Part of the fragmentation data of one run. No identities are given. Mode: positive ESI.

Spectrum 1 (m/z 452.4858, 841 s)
115.9638 -> 91
186.0886 -> 94
228.2325 -> 124
228.2656 -> 91
228.9547 -> 65
242.2847 -> 81
256.2657 -> 59
260.9543 -> 86
266.9130 -> 45
292.1954 -> 113
338.9793 -> 73
340.3175 -> 51
341.2034 -> 70
395.3573 -> 60
415.3051 -> 64
449.3626 -> 72
450.3123 -> 95
450.3654 -> 73
452.4817 -> 999

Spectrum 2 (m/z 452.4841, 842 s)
100.0746 -> 96
147.1131 -> 94
158.9654 -> 78
200.2087 -> 117
201.2012 -> 96
228.2335 -> 108
238.1024 -> 91
256.0842 -> 85
256.2647 -> 178
284.2892 -> 68
297.9866 -> 56
315.0049 -> 78
319.0054 -> 108
349.8486 -> 58
385.9251 -> 52
387.2164 -> 82
395.8917 -> 47
433.4124 -> 101
434.3949 -> 85
435.4408 -> 75
437.3573 -> 56
449.3332 -> 70
449.3922 -> 138
450.1224 -> 65
450.2871 -> 65
450.3674 -> 148
452.4819 -> 999

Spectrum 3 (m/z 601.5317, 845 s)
68.9769 -> 72
107.9671 -> 115
135.0000 -> 86
150.1280 -> 97
175.1481 -> 119
200.9474 -> 160
215.1839 -> 90
218.9281 -> 88
226.9508 -> 113
235.0951 -> 95
243.9389 -> 77
268.9656 -> 129
270.9784 -> 97
281.1474 -> 104
294.9612 -> 77
313.1854 -> 126
313.2417 -> 70
332.2242 -> 74
338.9871 -> 84
341.1671 -> 142
362.9267 -> 81
420.7907 -> 72
442.3707 -> 84
471.3436 -> 117
475.0537 -> 86
553.9526 -> 86
558.4349 -> 77
561.4572 -> 97
570.5182 -> 126
582.4756 -> 90
598.3655 -> 90
598.4630 -> 149
599.1691 -> 124
599.4063 -> 81
599.4521 -> 74
601.5278 -> 999

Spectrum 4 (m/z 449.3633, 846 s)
132.9888 -> 97
135.0211 -> 68
146.9202 -> 114
151.1304 -> 61
158.9655 -> 96
158.9856 -> 84
226.9563 -> 92
243.9438 -> 134
256.2660 -> 69
263.1873 -> 102
315.1890 -> 61
381.3171 -> 66
418.2838 -> 69
443.3129 -> 46
447.3662 -> 49
449.3585 -> 999

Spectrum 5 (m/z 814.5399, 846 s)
135.0000 -> 243
150.1285 -> 999
151.1275 -> 291
184.0698 -> 141
209.0566 -> 139
226.9598 -> 133
243.9389 -> 164
248.8747 -> 153
267.0596 -> 141
270.9786 -> 192
271.9209 -> 153
362.9304 -> 127
406.9567 -> 144
463.9241 -> 164
485.2053 -> 125
525.3105 -> 130
548.3600 -> 141
610.4109 -> 164
611.9361 -> 125
627.4323 -> 173
641.8309 -> 125
647.2219 -> 159
647.2574 -> 139
663.4070 -> 136
678.8955 -> 161
679.2266 -> 139
680.4097 -> 141
747.4985 -> 144
747.8781 -> 144
748.5204 -> 190
792.0375 -> 173
792.5360 -> 141
811.5206 -> 243
811.6016 -> 416
811.6513 -> 224
814.5281 -> 866

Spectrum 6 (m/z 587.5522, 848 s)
94.0715 -> 96
123.1199 -> 81
150.1273 -> 107
158.9581 -> 95
217.0712 -> 95
250.1701 -> 114
265.0829 -> 98
270.9768 -> 96
301.1786 -> 76
302.2277 -> 62
303.1557 -> 83
304.1644 -> 72
305.1966 -> 100
308.1729 -> 83
313.1539 -> 71
327.2194 -> 76
340.9174 -> 67
344.8643 -> 72
350.9408 -> 90
363.2151 -> 69
365.1521 -> 67
386.1839 -> 77
422.8879 -> 90
437.8702 -> 91
448.9418 -> 69
522.9600 -> 83
523.2922 -> 81
549.4422 -> 98
550.3289 -> 79
565.7723 -> 74
583.9035 -> 79
584.4713 -> 64
584.6154 -> 77
585.4816 -> 153
586.0406 -> 141
587.5515 -> 999

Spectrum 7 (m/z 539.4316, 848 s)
123.0426 -> 110
135.0034 -> 89
184.8828 -> 95
200.9467 -> 210
227.1639 -> 108
236.9925 -> 74
256.2631 -> 82
261.1542 -> 102
264.2658 -> 147
265.9622 -> 111
268.2711 -> 91
268.9723 -> 72
270.9763 -> 113
282.2833 -> 71
282.3167 -> 110
336.9245 -> 150
338.9580 -> 113
404.9362 -> 110
455.3359 -> 95
467.7044 -> 72
471.3541 -> 87
472.3474 -> 91
499.3176 -> 69
499.8956 -> 80
504.4758 -> 74
518.5049 -> 82
520.3963 -> 74
520.5166 -> 72
536.5698 -> 200
536.6033 -> 210
537.3158 -> 76
537.3763 -> 106
537.4097 -> 152
537.4476 -> 80
537.5839 -> 223
539.4289 -> 999

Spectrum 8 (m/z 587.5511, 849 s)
106.9645 -> 70
129.9903 -> 87
135.0074 -> 99
158.9706 -> 86
174.0779 -> 71
202.9867 -> 90
243.1687 -> 65
247.1750 -> 77
248.1801 -> 92
250.1795 -> 85
266.1723 -> 87
275.2292 -> 80
299.0151 -> 62
299.1562 -> 90
303.1867 -> 101
316.2373 -> 82
316.9051 -> 95
319.1872 -> 70
325.1202 -> 68
328.9246 -> 82
362.9306 -> 68
386.8550 -> 83
430.9224 -> 82
505.3253 -> 62
508.5470 -> 90
516.2639 -> 73
519.1348 -> 79
522.4001 -> 65
525.3472 -> 62
540.4385 -> 61
541.6190 -> 65
550.6228 -> 71
568.9956 -> 86
585.3866 -> 105
585.4946 -> 338
587.5480 -> 999

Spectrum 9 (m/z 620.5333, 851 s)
134.9999 -> 223
150.1253 -> 180
155.1793 -> 186
164.9217 -> 278
186.1512 -> 211
206.9812 -> 202
233.1051 -> 183
245.9291 -> 192
267.9341 -> 183
274.9332 -> 183
283.1664 -> 195
288.9305 -> 180
291.9287 -> 195
292.9241 -> 241
299.2386 -> 192
302.2170 -> 180
308.9413 -> 232
309.9515 -> 174
332.9354 -> 354
333.9569 -> 174
354.9446 -> 226
357.1990 -> 177
371.9699 -> 321
393.9677 -> 400
395.9618 -> 290
415.9729 -> 287
455.9921 -> 284
457.9785 -> 354
458.9650 -> 195
475.9994 -> 269
477.9878 -> 644
520.0280 -> 186
540.0054 -> 999
553.4045 -> 229
558.0195 -> 260
620.5269 -> 183

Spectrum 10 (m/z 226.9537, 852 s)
105.0711 -> 324
112.1110 -> 302
134.0905 -> 295
135.0879 -> 281
146.0940 -> 331
158.9631 -> 415
167.1814 -> 373
175.1456 -> 204
183.0876 -> 310
184.2056 -> 999
196.0854 -> 331
197.1095 -> 274
199.1376 -> 267
212.1267 -> 500
225.1377 -> 289

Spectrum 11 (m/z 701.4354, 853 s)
135.0047 -> 266
158.9654 -> 545
159.9633 -> 285
226.9493 -> 720
245.0780 -> 321
264.1634 -> 290
269.1126 -> 254
284.9881 -> 393
294.9340 -> 279
295.9397 -> 260
311.3021 -> 248
327.1945 -> 285
333.2008 -> 254
335.2188 -> 460
336.2155 -> 272
382.2789 -> 290
428.2867 -> 272
430.9135 -> 999
464.8937 -> 266
498.9050 -> 678
529.2959 -> 321
546.5397 -> 297
550.9966 -> 321
561.5104 -> 260
563.5357 -> 702
563.7007 -> 357
568.9256 -> 272
633.5104 -> 424
636.5283 -> 297
657.4288 -> 333
669.4750 -> 315
698.4377 -> 254
698.5639 -> 381
698.9690 -> 260
699.4774 -> 279
699.6088 -> 412

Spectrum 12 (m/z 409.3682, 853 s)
135.0025 -> 128
150.1291 -> 51
158.9355 -> 34
187.1519 -> 51
226.9539 -> 45
227.1879 -> 40
239.0834 -> 37
240.1863 -> 47
250.1638 -> 35
263.2294 -> 29
270.9790 -> 85
284.2494 -> 42
310.2586 -> 24
330.6555 -> 54
343.2206 -> 32
368.9954 -> 32
378.2048 -> 24
393.3937 -> 29
405.1524 -> 20
406.1505 -> 29
407.3511 -> 87
409.3637 -> 999

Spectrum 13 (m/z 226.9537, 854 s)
90.9780 -> 445
109.0994 -> 619
111.1165 -> 521
112.1068 -> 630
115.9683 -> 651
142.1543 -> 478
143.1669 -> 532
143.9634 -> 651
158.9640 -> 999
163.9676 -> 554
166.0639 -> 717
167.0605 -> 521
183.1044 -> 619
184.2083 -> 706
185.1020 -> 489
187.1982 -> 348
207.1848 -> 619
209.1028 -> 369
210.1116 -> 445
224.9108 -> 434

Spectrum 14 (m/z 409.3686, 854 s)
129.9835 -> 25
130.0016 -> 28
135.0021 -> 32
137.0566 -> 25
202.9924 -> 45
204.0770 -> 38
216.9245 -> 34
217.0975 -> 38
255.9413 -> 47
264.9370 -> 40
270.9749 -> 30
273.2551 -> 23
281.8387 -> 28
283.2465 -> 39
301.1423 -> 27
326.2516 -> 31
344.2219 -> 25
362.0175 -> 17
401.7671 -> 25
406.3630 -> 19
406.7202 -> 35
407.1578 -> 27
407.2019 -> 21
407.3424 -> 32
407.4068 -> 19
407.4590 -> 30
409.3638 -> 999

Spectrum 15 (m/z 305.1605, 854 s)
177.1397 -> 63
218.9194 -> 40
263.0164 -> 58
302.7711 -> 32
303.0967 -> 59
303.1440 -> 121
303.1972 -> 42
305.1576 -> 999

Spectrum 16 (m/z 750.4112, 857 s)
120.9695 -> 42
134.9974 -> 56
150.1252 -> 89
177.0284 -> 47
189.1391 -> 64
221.1235 -> 55
242.9359 -> 46
244.9843 -> 48
249.9086 -> 48
265.9646 -> 44
286.9532 -> 50
319.0554 -> 45
352.9041 -> 94
353.0428 -> 60
360.2963 -> 51
396.9222 -> 43
402.1931 -> 50
419.9337 -> 43
474.9454 -> 45
476.8814 -> 49
482.3293 -> 51
518.8170 -> 58
599.8267 -> 43
615.5350 -> 44
628.3797 -> 44
693.3271 -> 71
695.3579 -> 62
709.3763 -> 999
710.1460 -> 46
710.3849 -> 430
711.2761 -> 43
711.3755 -> 534
711.5077 -> 52
712.3847 -> 208
747.5524 -> 66
748.5344 -> 125

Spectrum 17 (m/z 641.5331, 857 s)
107.9650 -> 174
121.0243 -> 132
136.1109 -> 157
163.1428 -> 137
173.1337 -> 140
190.1778 -> 117
200.9445 -> 117
243.9388 -> 164
265.9646 -> 117
270.9962 -> 117
283.2657 -> 269
284.2726 -> 130
297.1457 -> 182
311.2949 -> 249
313.2979 -> 140
319.2545 -> 147
328.9168 -> 162
329.2056 -> 189
340.1928 -> 130
341.1706 -> 120
341.2258 -> 117
342.2117 -> 127
355.1846 -> 271
357.1960 -> 145
359.2172 -> 219
363.9395 -> 147
369.8940 -> 152
463.2341 -> 172
504.8866 -> 132
518.8759 -> 117
561.5712 -> 174
638.6102 -> 244
639.3968 -> 207
639.4349 -> 152
639.6199 -> 319
641.5325 -> 999

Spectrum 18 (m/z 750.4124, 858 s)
150.1379 -> 58
352.0933 -> 51
379.3774 -> 53
693.3530 -> 67
695.3812 -> 41
707.9097 -> 42
709.3799 -> 999
709.5174 -> 49
710.3821 -> 429
711.3802 -> 449
712.3849 -> 160
713.3950 -> 74
748.5375 -> 102

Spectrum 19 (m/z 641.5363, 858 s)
121.0146 -> 461
135.0045 -> 404
150.1281 -> 617
153.1038 -> 453
193.0843 -> 461
212.0395 -> 446
218.9162 -> 439
233.0732 -> 411
241.1524 -> 425
248.8841 -> 404
283.2619 -> 723
284.2689 -> 496
286.2524 -> 418
295.0978 -> 439
300.2516 -> 453
301.2076 -> 439
311.1318 -> 411
311.2882 -> 801
313.2944 -> 461
324.1769 -> 482
339.1906 -> 496
353.1360 -> 411
353.1745 -> 425
355.1884 -> 482
357.2089 -> 453
362.9246 -> 475
375.2218 -> 510
416.8440 -> 503
424.3620 -> 425
436.9748 -> 425
439.9252 -> 439
574.4962 -> 446
583.0087 -> 411
639.4036 -> 999
639.5037 -> 525
639.6121 -> 631

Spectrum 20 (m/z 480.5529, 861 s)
106.9521 -> 123
129.9811 -> 85
135.0092 -> 117
215.1080 -> 98
216.9185 -> 101
218.9251 -> 94
226.9568 -> 155
228.2659 -> 91
342.9264 -> 80
344.9342 -> 87
354.0305 -> 123
355.0385 -> 69
355.8940 -> 75
364.8896 -> 101
389.9747 -> 80
413.3409 -> 112
436.9792 -> 105
440.3178 -> 73
441.3248 -> 96
451.1072 -> 101
455.3477 -> 96
476.4775 -> 55
477.3032 -> 91
478.4169 -> 96
480.5498 -> 999

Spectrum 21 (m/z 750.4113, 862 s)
150.1265 -> 41
226.9546 -> 50
693.3393 -> 76
695.3568 -> 53
709.3764 -> 999
710.3845 -> 435
711.3788 -> 546
712.3797 -> 159
713.3948 -> 43

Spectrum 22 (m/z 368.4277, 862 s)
135.1133 -> 43
172.0356 -> 38
205.1899 -> 38
229.2079 -> 34
243.2027 -> 35
243.9357 -> 23
293.9707 -> 26
301.1454 -> 29
301.2042 -> 35
327.2212 -> 17
329.1045 -> 20
329.2526 -> 41
352.3174 -> 39
366.1525 -> 45
366.1982 -> 40
366.3738 -> 33
368.4252 -> 999

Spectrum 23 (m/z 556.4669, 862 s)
124.8771 -> 56
216.9212 -> 150
217.9221 -> 61
226.9510 -> 161
243.9419 -> 59
255.2952 -> 70
261.1089 -> 86
268.9590 -> 74
270.9831 -> 70
281.3075 -> 77
311.9291 -> 79
322.9669 -> 64
327.1758 -> 64
351.0038 -> 60
353.9106 -> 96
354.8997 -> 84
361.2338 -> 63
369.3622 -> 67
371.3499 -> 63
385.3431 -> 60
404.9477 -> 57
511.3960 -> 77
512.2964 -> 80
516.5213 -> 61
517.5200 -> 123
519.4065 -> 77
552.3516 -> 69
553.4474 -> 61
553.6365 -> 146
553.8353 -> 63
554.3647 -> 80
554.4537 -> 83
554.4959 -> 73
554.5577 -> 56
554.8943 -> 120
556.4633 -> 999

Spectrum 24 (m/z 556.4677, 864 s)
130.9950 -> 43
139.0768 -> 34
150.1240 -> 41
158.9654 -> 36
200.9529 -> 30
202.9864 -> 38
215.1224 -> 27
226.9536 -> 37
227.1755 -> 28
229.0843 -> 31
229.1957 -> 45
247.0882 -> 29
268.9360 -> 31
283.2668 -> 37
294.9336 -> 37
296.3502 -> 52
336.9214 -> 31
352.9004 -> 59
383.2673 -> 24
390.9024 -> 30
420.8679 -> 61
485.3452 -> 34
506.5512 -> 27
513.2966 -> 40
513.3598 -> 35
517.2993 -> 24
517.5075 -> 38
518.3771 -> 30
553.3218 -> 32
553.5775 -> 41
553.6406 -> 53
554.3114 -> 30
554.4805 -> 39
554.5555 -> 28
554.6112 -> 35
556.4600 -> 999

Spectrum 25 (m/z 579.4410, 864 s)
135.0043 -> 210
149.1405 -> 92
164.9167 -> 86
175.1479 -> 110
175.9522 -> 101
194.1975 -> 94
196.1214 -> 105
211.0971 -> 122
223.1441 -> 122
225.0986 -> 92
226.9465 -> 125
227.9561 -> 99
239.9639 -> 79
263.2323 -> 107
265.9612 -> 88
270.9775 -> 213
291.8928 -> 84
306.8916 -> 84
309.9883 -> 73
326.3123 -> 105
358.3119 -> 73
375.1484 -> 82
379.9201 -> 118
399.2011 -> 84
440.9524 -> 82
452.3635 -> 90
469.3319 -> 82
508.9189 -> 97
515.4767 -> 88
521.3901 -> 80
536.3788 -> 94
554.3831 -> 77
564.5555 -> 86
577.4084 -> 137
577.4589 -> 123
579.4328 -> 999

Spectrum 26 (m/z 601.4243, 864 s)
107.0838 -> 148
134.0995 -> 120
135.0033 -> 303
135.1160 -> 129
149.1380 -> 165
158.9679 -> 139
161.1340 -> 217
163.1506 -> 117
173.0603 -> 148
174.1249 -> 115
174.9505 -> 112
176.1464 -> 158
187.1462 -> 122
226.9525 -> 249
233.0746 -> 822
234.0792 -> 284
235.1238 -> 129
236.0799 -> 158
270.9796 -> 124
311.1702 -> 155
312.1645 -> 131
327.1864 -> 112
339.1956 -> 136
362.9222 -> 127
369.3428 -> 124
394.8985 -> 117
465.2063 -> 124
468.9913 -> 115
489.8981 -> 120
538.2471 -> 120
567.3962 -> 131
598.4623 -> 112
598.6036 -> 148
599.4825 -> 127
599.5189 -> 196
601.4163 -> 999

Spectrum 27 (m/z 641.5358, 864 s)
107.9670 -> 61
135.0033 -> 69
150.1261 -> 129
158.9629 -> 76
175.0321 -> 61
200.9474 -> 65
216.9213 -> 85
226.0521 -> 73
226.9476 -> 68
234.0844 -> 68
250.0029 -> 81
273.0968 -> 97
283.2630 -> 205
284.2690 -> 67
298.1481 -> 84
311.3012 -> 63
341.2072 -> 111
341.2403 -> 69
357.2025 -> 140
358.2177 -> 69
359.2166 -> 71
371.3650 -> 79
437.8820 -> 72
439.8711 -> 65
440.9482 -> 64
573.5375 -> 80
573.8474 -> 85
574.8918 -> 65
581.8557 -> 83
601.4199 -> 120
621.5485 -> 63
638.5952 -> 105
639.4178 -> 127
639.4576 -> 79
639.5989 -> 107
641.5290 -> 999

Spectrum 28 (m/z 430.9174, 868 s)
156.9421 -> 68
158.9637 -> 473
159.9608 -> 124
224.9406 -> 91
225.1138 -> 52
226.8879 -> 62
226.9504 -> 999
227.9547 -> 105
285.2568 -> 74
294.9294 -> 114
362.9232 -> 109
362.9723 -> 93
364.9162 -> 50
371.1700 -> 116
388.2476 -> 111
428.9664 -> 83
429.3088 -> 99
429.3757 -> 111

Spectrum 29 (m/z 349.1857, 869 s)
147.0047 -> 97
150.1290 -> 116
159.8802 -> 61
164.1408 -> 97
230.0638 -> 63
259.1158 -> 63
291.1829 -> 76
321.1528 -> 93
347.1536 -> 196
349.1845 -> 999

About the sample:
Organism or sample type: Veillonella oral taxon 158
Acquired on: maXis
Run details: material: biofilm extract
Study: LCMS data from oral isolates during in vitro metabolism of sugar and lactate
